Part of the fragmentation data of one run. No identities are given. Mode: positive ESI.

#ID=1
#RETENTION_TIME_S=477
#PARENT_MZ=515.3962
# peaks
331.2151(100)
350.2580(65)
223.0494(60)
387.2393(51)
231.1424(46)
313.2057(43)
405.2513(34)
167.0227(29)
350.7613(29)
313.2747(23)
131.0018(22)
295.1959(17)
149.0130(17)
112.0292(16)
$$$$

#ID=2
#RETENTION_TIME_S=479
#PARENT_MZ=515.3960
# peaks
223.0509(100)
331.2153(92)
350.2564(54)
387.2411(43)
405.2534(39)
231.1432(37)
167.0241(34)
313.2071(31)
131.0003(24)
332.2224(21)
295.1963(17)
388.2469(16)
350.7608(16)
112.0307(14)
$$$$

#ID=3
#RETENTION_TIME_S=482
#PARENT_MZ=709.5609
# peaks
353.2665(100)
379.2824(82)
380.2845(26)
184.0724(25)
354.2715(22)
343.1949(6)
377.2668(6)
381.2904(4)
$$$$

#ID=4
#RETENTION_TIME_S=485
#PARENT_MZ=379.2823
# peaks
379.2815(100)
189.0035(13)
170.9904(9)
165.0204(7)
195.0504(6)
170.0128(6)
187.0081(5)
161.0072(5)
124.1112(5)
133.0984(5)
179.0448(5)
219.0732(5)
131.0012(5)
333.1680(5)
$$$$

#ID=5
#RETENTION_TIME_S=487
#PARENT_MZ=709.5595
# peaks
379.2819(100)
353.2666(46)
380.2860(23)
354.2700(9)
184.0736(4)
381.2878(4)
$$$$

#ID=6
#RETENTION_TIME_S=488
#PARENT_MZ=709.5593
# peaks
379.2826(100)
353.2670(44)
380.2847(23)
354.2690(8)
184.0742(6)
$$$$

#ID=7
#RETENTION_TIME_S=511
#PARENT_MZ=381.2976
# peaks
189.0059(100)
185.0098(66)
174.9892(55)
203.0219(43)
170.9950(39)
191.0038(37)
176.9865(37)
181.0509(34)
149.0095(30)
195.0694(24)
172.9919(23)
140.9868(20)
187.0051(20)
201.0232(18)
$$$$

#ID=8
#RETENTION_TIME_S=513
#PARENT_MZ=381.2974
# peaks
189.0057(100)
174.9912(86)
185.0101(85)
203.0206(60)
199.0249(58)
142.9994(47)
130.9999(40)
176.9857(38)
157.0168(36)
191.0002(34)
167.0372(33)
170.9937(32)
140.9847(32)
181.0518(30)
$$$$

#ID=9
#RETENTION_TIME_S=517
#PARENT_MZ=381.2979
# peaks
189.0046(100)
174.9902(76)
185.0139(64)
170.9956(60)
381.2980(53)
203.0209(49)
199.0247(48)
161.0112(48)
191.0010(44)
140.9856(40)
130.9999(39)
153.0227(31)
187.0072(30)
156.9798(27)
$$$$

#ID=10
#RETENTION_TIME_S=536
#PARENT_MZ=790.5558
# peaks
184.0734(100)
603.5351(14)
185.0767(10)
604.5386(7)
605.5489(5)
$$$$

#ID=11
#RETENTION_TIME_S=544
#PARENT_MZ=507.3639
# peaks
507.3661(100)
195.1030(27)
313.2795(16)
365.1047(9)
179.1740(7)
95.0863(7)
275.1226(6)
368.1048(6)
196.0180(5)
211.0103(5)
325.0164(5)
397.1969(5)
449.1846(5)
223.0339(5)
$$$$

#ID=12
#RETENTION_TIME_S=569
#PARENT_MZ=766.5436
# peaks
184.0745(100)
629.5527(68)
766.5360(44)
603.5385(38)
625.5151(37)
164.0078(30)
626.5244(28)
627.5352(28)
723.5037(22)
185.0780(21)
120.9661(20)
628.5520(17)
604.5399(16)
124.9980(12)
$$$$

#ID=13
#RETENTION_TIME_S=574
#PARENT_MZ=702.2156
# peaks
184.0736(100)
355.0721(90)
339.2885(83)
359.0252(52)
223.0636(46)
299.0646(45)
225.0417(34)
285.0100(33)
356.0723(33)
429.0842(26)
341.0142(25)
360.0327(25)
371.1070(22)
313.2774(21)
$$$$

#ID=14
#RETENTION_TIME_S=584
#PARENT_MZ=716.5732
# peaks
264.2695(100)
518.4944(29)
536.5063(18)
184.0729(16)
578.5266(14)
265.2691(11)
577.5162(10)
519.4966(8)
506.5063(8)
236.2425(8)
87.0565(7)
282.2815(7)
95.0991(7)
308.3029(6)
$$$$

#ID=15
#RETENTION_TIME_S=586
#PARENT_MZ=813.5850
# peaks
184.0750(100)
447.2921(16)
621.4188(16)
233.1724(13)
505.3357(13)
389.2539(9)
159.1390(8)
679.4496(8)
371.2349(8)
185.0759(7)
563.3689(7)
737.5176(7)
175.1386(7)
677.4210(7)
$$$$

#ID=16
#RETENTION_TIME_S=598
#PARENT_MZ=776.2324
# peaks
355.0710(100)
299.0610(81)
359.0287(49)
371.1019(34)
429.0886(33)
356.0713(33)
223.0636(29)
285.0074(25)
360.0245(17)
300.0674(14)
373.0865(14)
281.0493(13)
297.0795(13)
372.1019(12)
$$$$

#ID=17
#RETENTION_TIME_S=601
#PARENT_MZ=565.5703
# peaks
282.2786(100)
310.3121(82)
283.2836(30)
299.3047(23)
281.2902(14)
309.3301(12)
300.3133(11)
327.3427(8)
310.2786(7)
285.2437(7)
81.0721(6)
133.1034(6)
175.0232(6)
192.0367(6)
$$$$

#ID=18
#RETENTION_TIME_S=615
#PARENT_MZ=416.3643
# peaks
151.0758(100)
191.1072(35)
416.3654(30)
150.0672(21)
152.0814(15)
177.0914(9)
164.0823(4)
135.0805(3)
$$$$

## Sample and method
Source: Homo sapiens
Mass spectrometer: maXis
Run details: clinical group: healthy; material: breast milk; method: positive ESI, C18 RP-UPLC, maXis Impact, 10 uL injection; extract: methanol-water (4:1)
Tags: breast milk, GNPS, SEED CMI
